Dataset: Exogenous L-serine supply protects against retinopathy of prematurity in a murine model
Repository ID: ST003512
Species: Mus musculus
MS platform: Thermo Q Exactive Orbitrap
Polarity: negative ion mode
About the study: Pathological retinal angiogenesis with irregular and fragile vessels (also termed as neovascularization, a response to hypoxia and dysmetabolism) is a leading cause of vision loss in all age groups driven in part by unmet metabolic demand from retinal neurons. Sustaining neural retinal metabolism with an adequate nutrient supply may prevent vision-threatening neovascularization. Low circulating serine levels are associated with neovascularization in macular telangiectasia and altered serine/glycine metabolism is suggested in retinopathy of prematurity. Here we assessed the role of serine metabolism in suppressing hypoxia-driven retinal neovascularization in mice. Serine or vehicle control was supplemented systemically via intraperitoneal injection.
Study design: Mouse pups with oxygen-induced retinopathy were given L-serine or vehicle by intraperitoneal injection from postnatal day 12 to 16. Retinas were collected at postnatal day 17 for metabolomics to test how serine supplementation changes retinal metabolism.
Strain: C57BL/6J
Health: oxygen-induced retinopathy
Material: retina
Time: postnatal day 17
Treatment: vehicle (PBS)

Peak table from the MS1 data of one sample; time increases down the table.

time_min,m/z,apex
9.11,265.1469,2.6e4
9.11,187.0612,2.3e4
9.11,117.0192,2.1e4
9.11,204.0877,2.0e4
9.11,184.0614,1.8e4
9.11,108.0553,1.7e4
9.13,344.0389,3.8e4
9.13,68.0129,2.5e4
9.15,304.0651,1.0e5
9.15,133.0142,9.8e4
9.15,848.2660,6.2e4
9.15,587.1568,4.5e4
9.15,88.0391,2.2e4
9.15,345.0787,1.9e4
9.15,320.0391,1.6e4
9.15,84.5769,1.3e4
9.17,289.1028,9.2e4
9.17,211.0380,6.1e4
9.17,185.0111,5.4e4
9.17,149.0454,3.6e4
9.17,175.0612,3.5e4
9.17,108.0189,2.6e4
9.17,203.0924,1.6e4
9.17,131.0443,1.3e4
9.17,169.0505,1.2e4
9.22,226.0377,4.5e4
9.22,239.0023,4.2e4
9.22,334.9903,1.8e4
9.22,118.9168,1.2e4
9.22,161.0076,1.2e4
9.24,327.0555,2.5e4
9.24,418.1203,1.6e4
9.24,316.9797,1.4e4
9.26,285.5350,1.3e4
9.28,191.0546,7.0e4
9.28,224.8022,1.8e4
9.28,258.0738,1.6e4
9.30,221.7992,3.5e4
9.30,230.0657,1.5e4
9.30,222.0970,1.4e4
9.30,344.0575,1.2e4
9.32,165.9623,3.4e4
9.32,225.7945,2.3e4
9.32,167.9779,1.8e4
9.32,292.8904,1.8e4
9.32,269.0534,1.7e4
9.35,163.0612,6.2e4
9.35,194.9044,4.1e4
9.35,152.9943,1.9e4
9.37,332.1240,4.5e4
9.37,194.9384,2.6e4
9.37,156.9427,1.3e4
9.39,252.0647,7.3e4
9.39,173.9560,4.2e4
9.39,94.9958,2.6e4
9.39,155.9454,2.1e4
9.39,179.9957,1.3e4
9.41,252.0535,3.4e4
9.41,166.0164,2.3e4
9.41,231.9222,1.4e4
9.41,95.9748,1.3e4
9.43,223.7970,3.4e4
9.43,112.9866,2.4e4
9.43,333.0484,1.4e4
9.48,127.8958,7.0e4
9.48,208.9844,5.3e4
9.48,216.8288,2.2e4
9.48,224.0551,1.8e4
9.50,149.0438,2.6e4
9.50,210.9815,1.5e4
9.52,202.1070,5.4e4
9.52,187.1073,2.0e4
9.52,264.1076,1.3e4
9.52,187.0612,1.3e4
9.52,670.3389,1.3e4
9.55,91.0289,8.4e4
9.55,178.0705,2.8e4
9.55,158.1171,1.5e4
9.55,161.0455,1.2e4
9.55,220.1177,1.2e4
9.57,152.9943,2.6e4
9.59,151.0112,3.7e4
9.59,303.0314,3.3e4
9.59,171.0049,2.0e4
9.62,158.0443,7.4e4
9.62,78.9578,1.4e4
9.66,166.9823,7.7e4
9.66,247.0382,7.4e4
9.66,174.0393,4.8e4
9.66,338.0475,3.1e4
9.66,183.0396,3.0e4
9.66,94.9628,2.2e4
9.66,331.5540,1.6e4
9.66,156.9427,1.2e4
9.68,664.1159,6.5e4
9.68,245.1129,3.8e4
9.68,174.9533,3.2e4
9.68,232.9233,2.9e4
9.68,194.9384,1.8e4
9.71,208.9332,1.6e4
9.73,237.8816,7.5e4
9.75,239.8795,3.4e4
9.75,154.0495,2.4e4
9.75,175.0612,2.1e4
9.75,195.0002,1.4e4
9.78,148.0613,8.4e4
9.78,95.9331,4.2e4
9.78,290.0325,1.8e4
9.78,177.0389,1.3e4
9.80,140.0124,3.8e4
9.80,181.0128,3.4e4
9.80,87.0439,2.5e4
9.80,100.9843,1.5e4
9.80,116.0925,1.4e4
9.83,302.9570,1.0e5
9.83,280.9751,3.2e4
9.83,304.9527,1.7e4
9.83,318.9310,1.5e4
9.83,346.8910,1.4e4
9.83,331.0705,1.3e4
9.85,140.9824,7.0e4
9.85,344.8952,6.6e4
9.85,95.9332,5.9e4
9.85,343.0392,4.1e4
9.85,281.0436,3.8e4
9.85,317.1132,1.9e4
9.85,173.0446,1.5e4
9.85,313.9485,1.4e4
9.85,216.9799,1.4e4
9.85,224.9607,1.2e4
9.88,202.0471,9.6e4
9.88,140.0136,4.9e4
9.88,139.9536,3.9e4
9.88,120.0189,3.3e4
9.88,188.0548,2.0e4
9.88,176.0548,1.9e4
9.88,140.9801,1.5e4
9.88,318.0752,1.5e4
9.88,405.1029,1.2e4
9.90,139.9529,5.3e4
9.90,210.9999,4.8e4
9.90,260.0222,3.2e4
9.90,228.9159,1.5e4
9.92,354.0306,1.0e5
9.92,142.9971,9.3e4
9.92,173.0077,6.9e4
9.92,254.0141,6.2e4
9.92,163.0386,5.8e4
9.92,154.0164,5.3e4
9.92,180.0212,4.0e4
9.92,189.0890,4.0e4
9.92,119.0488,3.8e4
9.92,399.0950,2.9e4
9.92,94.9623,2.5e4
9.92,372.0923,2.0e4
9.92,364.0577,1.8e4
9.92,175.0609,1.8e4
9.92,230.9956,1.8e4
9.92,320.0908,1.8e4
9.92,161.0552,1.7e4
9.92,181.0623,1.6e4
9.92,218.0211,1.4e4
9.92,212.0743,1.4e4
9.95,114.0295,5.3e4
9.95,360.0914,4.3e4
9.95,328.0332,4.2e4
9.95,272.0434,3.9e4
9.95,393.1485,3.8e4
9.95,151.0596,3.7e4
9.95,99.0074,3.6e4
9.95,180.0222,3.5e4
9.95,97.0030,3.3e4
9.95,117.9272,3.2e4
9.95,265.1467,3.2e4
9.95,180.1101,2.9e4
9.95,338.1093,2.0e4
9.95,195.9044,2.0e4
9.95,354.0817,1.9e4
9.95,243.1450,1.8e4
9.95,137.0261,1.4e4
9.95,236.0036,1.4e4
9.95,273.9410,1.2e4
9.97,307.0658,2.2e4
9.97,99.9244,1.6e4
9.97,183.9984,1.2e4
9.97,291.9516,1.2e4
9.99,232.0813,4.7e4
9.99,158.0458,1.3e4
9.99,106.0598,1.3e4
9.99,337.0615,1.2e4
10.01,378.0794,2.7e4
10.01,136.8614,1.7e4
10.03,149.0454,2.6e4
10.03,355.0496,2.3e4
10.03,108.0189,2.0e4
10.03,356.9745,2.0e4
10.03,341.0711,1.3e4
10.05,163.0611,8.2e4
10.05,189.0768,2.1e4
10.05,173.0820,1.9e4
10.05,187.0611,1.5e4
10.05,223.7969,1.5e4
10.05,84.5792,1.3e4
10.05,210.0771,1.2e4
10.05,135.0437,1.2e4
10.07,367.0506,9.6e4
10.07,132.8664,8.2e4
10.07,274.9489,7.0e4
10.07,134.8633,5.4e4
10.07,113.0230,5.3e4
10.07,189.0027,4.8e4
10.07,394.0413,3.7e4
10.07,365.0347,3.4e4
10.07,203.8676,3.2e4
10.07,136.8617,3.0e4
10.07,256.9383,3.0e4
10.07,152.0372,2.6e4
10.07,79.9561,1.7e4
10.07,330.9781,1.6e4
10.07,201.0767,1.3e4
10.10,71.0125,1.0e5
10.10,124.0059,1.0e5
10.10,358.0452,1.0e5
10.10,234.9902,9.1e4
10.10,212.8333,7.6e4
10.10,487.1994,7.0e4
10.10,501.2150,6.3e4
10.10,515.2305,4.4e4
10.10,372.0592,3.2e4
10.10,389.0117,3.1e4
10.10,203.8330,3.1e4
10.10,393.0120,3.1e4
10.10,473.1839,3.0e4
10.10,134.8647,2.8e4
10.10,216.8288,2.5e4
10.10,437.0186,2.4e4
10.10,127.0022,2.3e4
10.10,221.7991,2.2e4
10.10,350.0477,2.2e4
10.10,174.3882,2.1e4
10.10,236.0221,2.1e4
10.10,78.3713,2.0e4
10.10,278.9972,1.8e4
10.10,69.9054,1.6e4
10.10,88.4740,1.6e4
10.10,112.9866,1.5e4
10.10,571.0507,1.4e4
10.10,134.0203,1.3e4
10.10,157.2883,1.2e4
10.12,214.8316,7.1e4
10.12,314.0175,6.1e4
10.12,285.0208,3.3e4
10.12,120.0188,3.1e4
10.12,372.0299,2.3e4
10.12,263.9563,1.9e4
10.12,86.9926,1.2e4
10.14,128.0702,1.1e5
10.14,202.0708,4.9e4
10.14,209.0288,3.0e4
10.14,205.8313,2.7e4
10.14,385.0610,2.5e4
10.14,197.0052,2.3e4
10.14,205.8658,2.3e4
10.14,175.6612,1.5e4
10.14,368.0538,1.5e4
10.14,302.0982,1.3e4
10.14,683.4963,1.2e4
10.16,290.0870,8.1e4
10.16,173.0077,8.1e4
10.16,230.9810,2.5e4
10.18,216.9445,4.6e4
10.18,337.0765,3.6e4
10.18,522.0865,2.6e4
10.18,238.0192,1.5e4
10.18,78.3722,1.3e4
10.21,99.0438,5.2e4
10.21,391.9773,3.5e4
10.23,159.0284,1.9e4
10.25,216.9445,7.8e4
10.25,293.9227,4.1e4
10.25,167.9583,2.3e4
10.25,219.9367,2.2e4
10.25,237.9271,2.0e4
10.25,280.0121,1.5e4
10.25,208.0271,1.4e4
10.25,214.9372,1.4e4
10.25,368.0365,1.4e4
10.27,124.0060,8.4e4
10.27,231.0609,5.7e4
10.27,102.0547,4.5e4
10.27,202.0705,2.3e4
10.30,309.1081,6.7e4
10.30,183.0397,5.6e4
10.30,261.0716,4.4e4
10.30,117.9273,3.7e4
10.30,139.0499,2.1e4
10.30,169.0604,1.9e4
10.30,195.0398,1.6e4
10.30,213.0503,1.6e4
10.30,203.0482,1.3e4
10.30,269.0202,1.3e4
10.32,146.0444,9.7e4
10.32,200.0550,3.5e4
10.32,94.9961,2.3e4
10.32,199.9502,1.8e4
10.32,155.9455,1.7e4
10.32,295.0923,1.3e4
10.32,272.8821,1.2e4
10.34,144.0652,5.4e4
10.34,170.0444,3.0e4
10.34,210.0369,1.5e4
10.34,134.9716,1.4e4
10.34,263.0696,1.4e4
10.36,211.9985,2.4e4
10.36,187.0709,1.5e4
10.36,191.0545,1.3e4
10.36,193.9936,1.2e4
10.39,366.0489,4.8e4
10.39,194.0236,4.6e4
10.39,288.1190,2.0e4
10.39,363.9822,1.5e4
10.39,249.9835,1.4e4
10.39,68.0493,1.2e4
10.39,192.0123,1.2e4
10.41,195.9044,2.6e4
10.41,382.0441,1.4e4
10.41,292.8902,1.3e4
10.43,383.1131,8.0e4
10.43,126.9036,6.1e4
10.43,196.9929,5.8e4
10.43,101.0231,5.7e4
10.43,145.0128,4.3e4
10.43,173.9561,3.8e4
10.43,232.9234,3.8e4
10.43,194.9384,3.0e4
10.43,174.9535,2.4e4
10.43,183.9986,1.7e4
10.43,99.9245,1.6e4
10.43,82.9529,1.6e4
10.43,325.0334,1.5e4
10.43,202.0342,1.4e4
10.43,192.9100,1.3e4
10.43,226.9951,1.2e4
10.43,193.0339,1.2e4
10.46,241.0106,8.6e4
10.46,302.0539,5.0e4
10.46,175.0661,1.7e4
10.46,156.9414,1.3e4
10.46,177.0390,1.2e4
10.48,240.0170,3.6e4
10.48,138.0216,2.2e4
10.50,350.0716,3.2e4
10.50,145.0506,3.0e4
10.50,131.0349,2.5e4
10.53,187.1074,3.5e4
10.53,229.9969,2.9e4
10.53,173.4086,1.7e4
10.53,174.6729,1.7e4
10.55,132.0288,9.7e4
10.55,175.0367,8.8e4
10.55,189.0026,2.5e4
10.55,387.0438,2.3e4
10.55,568.0995,2.3e4
10.55,393.0514,2.2e4
10.55,231.0974,1.7e4
10.55,78.3719,1.6e4
10.55,84.5807,1.6e4
10.55,96.9917,1.6e4
10.55,274.9649,1.5e4
10.55,349.0876,1.5e4
10.55,88.4736,1.5e4
10.55,387.0345,1.4e4
10.55,486.2152,1.3e4
10.55,124.5240,1.3e4
10.55,252.0169,1.3e4
10.55,500.2308,1.3e4
10.55,462.2303,1.2e4
10.58,211.9952,2.8e4
10.58,262.9722,2.3e4
10.58,130.0765,2.3e4
10.58,84.5812,1.4e4
10.60,173.4100,1.7e4
10.60,236.0138,1.5e4
10.60,557.1466,1.4e4
10.60,105.0179,1.2e4
10.62,166.0166,3.4e4
10.62,189.0767,1.3e4
10.65,194.9954,2.2e4
10.67,131.0449,1.8e4
10.67,240.0170,1.8e4
10.70,314.0175,1.0e5
10.70,628.0550,6.2e4
10.70,158.0267,4.3e4
10.70,265.1468,2.6e4
10.70,242.0327,1.5e4
10.70,143.9142,1.4e4
10.70,114.0369,1.4e4
10.70,221.9887,1.3e4
10.72,205.9937,7.9e4
10.72,182.0113,7.8e4
